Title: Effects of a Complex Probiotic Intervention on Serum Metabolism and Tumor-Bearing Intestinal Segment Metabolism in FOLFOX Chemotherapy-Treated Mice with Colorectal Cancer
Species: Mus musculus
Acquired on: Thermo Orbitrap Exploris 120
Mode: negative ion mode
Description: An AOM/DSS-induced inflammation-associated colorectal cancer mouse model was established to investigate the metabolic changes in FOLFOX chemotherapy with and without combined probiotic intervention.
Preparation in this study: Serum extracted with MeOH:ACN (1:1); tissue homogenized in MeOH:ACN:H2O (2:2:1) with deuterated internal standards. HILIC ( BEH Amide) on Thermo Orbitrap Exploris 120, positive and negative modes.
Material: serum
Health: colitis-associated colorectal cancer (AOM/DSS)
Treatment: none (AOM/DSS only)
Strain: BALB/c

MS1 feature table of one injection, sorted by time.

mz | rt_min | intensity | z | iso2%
249.986 | 5.01 | 3.4e4 | - | -
307.956 | 5.02 | 4.9e4 | - | -
433.954 | 5.02 | 3.9e4 | - | -
355.977 | 5.03 | 2.0e5 | 1 | 12
325.966 | 5.03 | 1.3e5 | 1 | -
295.919 | 5.03 | 1.3e5 | - | -
356.170 | 5.06 | 5.6e4 | 1 | -
141.016 | 5.07 | 6.6e5 | - | -
374.895 | 5.07 | 2.4e4 | - | -
247.989 | 5.08 | 4.4e5 | - | -
403.943 | 5.10 | 4.4e4 | 1 | -
149.046 | 5.10 | 3.6e4 | - | -
88.988 | 5.11 | 4.1e5 | - | -
232.978 | 5.11 | 1.3e5 | - | -
248.988 | 5.11 | 4.2e4 | - | -
178.983 | 5.11 | 4.0e4 | - | -
246.957 | 5.11 | 2.3e4 | - | -
229.979 | 5.11 | 2.3e4 | - | -
311.901 | 5.11 | 2.2e4 | - | -
227.101 | 5.12 | 1.1e5 | - | -
227.004 | 5.12 | 9.9e4 | - | -
141.016 | 5.13 | 6.7e5 | - | -
116.928 | 5.13 | 2.7e5 | - | -
166.983 | 5.13 | 1.3e5 | - | -
135.045 | 5.15 | 2.2e4 | - | -
313.930 | 5.16 | 1.7e6 | - | -
391.907 | 5.16 | 4.5e5 | 1 | 15
314.929 | 5.16 | 3.0e5 | - | -
315.926 | 5.16 | 1.7e5 | - | -
372.970 | 5.16 | 9.6e4 | - | -
469.884 | 5.16 | 6.8e4 | 1 | -
196.909 | 5.16 | 4.5e4 | - | -
306.856 | 5.16 | 3.5e4 | - | -
316.925 | 5.16 | 2.2e4 | - | -
236.952 | 5.17 | 3.0e5 | 1 | 4
237.950 | 5.17 | 1.5e5 | - | -
240.870 | 5.17 | 1.2e5 | - | -
340.930 | 5.17 | 9.1e4 | - | -
238.869 | 5.17 | 8.6e4 | - | -
174.954 | 5.17 | 6.2e4 | - | -
236.869 | 5.17 | 4.9e4 | - | -
239.871 | 5.17 | 4.7e4 | - | -
309.855 | 5.17 | 3.8e4 | - | -
292.945 | 5.17 | 3.0e4 | - | -
172.957 | 5.18 | 9.0e5 | - | -
116.928 | 5.18 | 2.9e5 | - | -
273.882 | 5.18 | 2.4e5 | - | -
82.954 | 5.18 | 7.9e4 | - | -
234.871 | 5.18 | 6.5e4 | - | -
242.872 | 5.18 | 5.1e4 | - | -
210.931 | 5.18 | 5.0e4 | - | -
244.960 | 5.18 | 4.6e4 | - | -
310.854 | 5.18 | 4.3e4 | - | -
256.960 | 5.18 | 3.8e4 | - | -
117.928 | 5.18 | 3.2e4 | - | -
84.951 | 5.18 | 3.0e4 | - | -
311.855 | 5.18 | 2.9e4 | - | -
136.991 | 5.18 | 2.8e4 | - | -
272.882 | 5.20 | 1.2e6 | - | -
195.905 | 5.20 | 5.1e5 | - | -
192.911 | 5.20 | 1.7e5 | - | -
196.903 | 5.20 | 1.6e5 | - | -
292.890 | 5.20 | 1.4e5 | - | -
274.879 | 5.20 | 1.3e5 | - | -
310.901 | 5.20 | 9.0e4 | - | -
237.870 | 5.20 | 7.7e4 | - | -
284.919 | 5.20 | 7.6e4 | 1 | -
270.888 | 5.20 | 6.0e4 | - | -
312.856 | 5.20 | 6.0e4 | - | -
176.894 | 5.20 | 5.4e4 | - | -
367.925 | 5.20 | 4.6e4 | - | -
293.890 | 5.20 | 3.2e4 | - | -
304.927 | 5.20 | 3.0e4 | - | -
371.973 | 5.20 | 2.8e4 | - | -
308.854 | 5.20 | 2.7e4 | - | -
314.857 | 5.20 | 2.6e4 | - | -
387.832 | 5.20 | 2.5e4 | - | -
384.833 | 5.20 | 2.4e4 | - | -
232.924 | 5.21 | 3.9e5 | - | -
350.860 | 5.21 | 2.6e5 | 1 | 13
173.957 | 5.21 | 9.5e4 | - | -
154.947 | 5.21 | 7.8e4 | - | -
233.923 | 5.21 | 7.5e4 | - | -
428.837 | 5.21 | 5.6e4 | 1 | 35
234.921 | 5.21 | 4.8e4 | - | -
370.868 | 5.21 | 4.4e4 | - | -
444.903 | 5.21 | 4.3e4 | - | -
390.832 | 5.21 | 4.2e4 | - | -
254.960 | 5.21 | 3.8e4 | - | -
318.847 | 5.21 | 3.5e4 | - | -
388.831 | 5.21 | 2.9e4 | - | -
208.934 | 5.22 | 1.2e5 | - | -
334.896 | 5.22 | 3.6e4 | - | -
286.910 | 5.24 | 4.3e4 | - | -
389.832 | 5.24 | 2.2e4 | - | -
88.988 | 5.26 | 1.8e5 | - | -
338.895 | 5.26 | 2.2e4 | - | -
336.898 | 5.29 | 1.4e5 | - | -
360.932 | 5.30 | 2.2e4 | - | -
337.897 | 5.43 | 3.1e4 | - | -
141.017 | 5.44 | 4.6e5 | - | -
88.988 | 5.44 | 5.6e4 | - | -
256.919 | 5.44 | 3.4e4 | - | -
538.860 | 5.44 | 2.9e4 | - | -
516.877 | 5.46 | 2.3e4 | - | -
417.904 | 5.46 | 2.3e4 | - | -
418.901 | 5.47 | 6.6e4 | - | -
335.901 | 5.47 | 3.7e4 | - | -
434.874 | 5.48 | 3.7e4 | - | -
94.980 | 5.53 | 1.5e5 | - | -
254.881 | 5.53 | 2.3e4 | - | -
440.884 | 5.53 | 2.3e4 | - | -
252.884 | 5.54 | 3.0e4 | - | -
281.241 | 5.54 | 2.3e4 | - | -
112.955 | 5.62 | 2.2e4 | - | -
116.928 | 5.76 | 1.2e5 | - | -
221.874 | 5.80 | 2.7e4 | - | -
119.017 | 5.89 | 1.7e5 | - | -
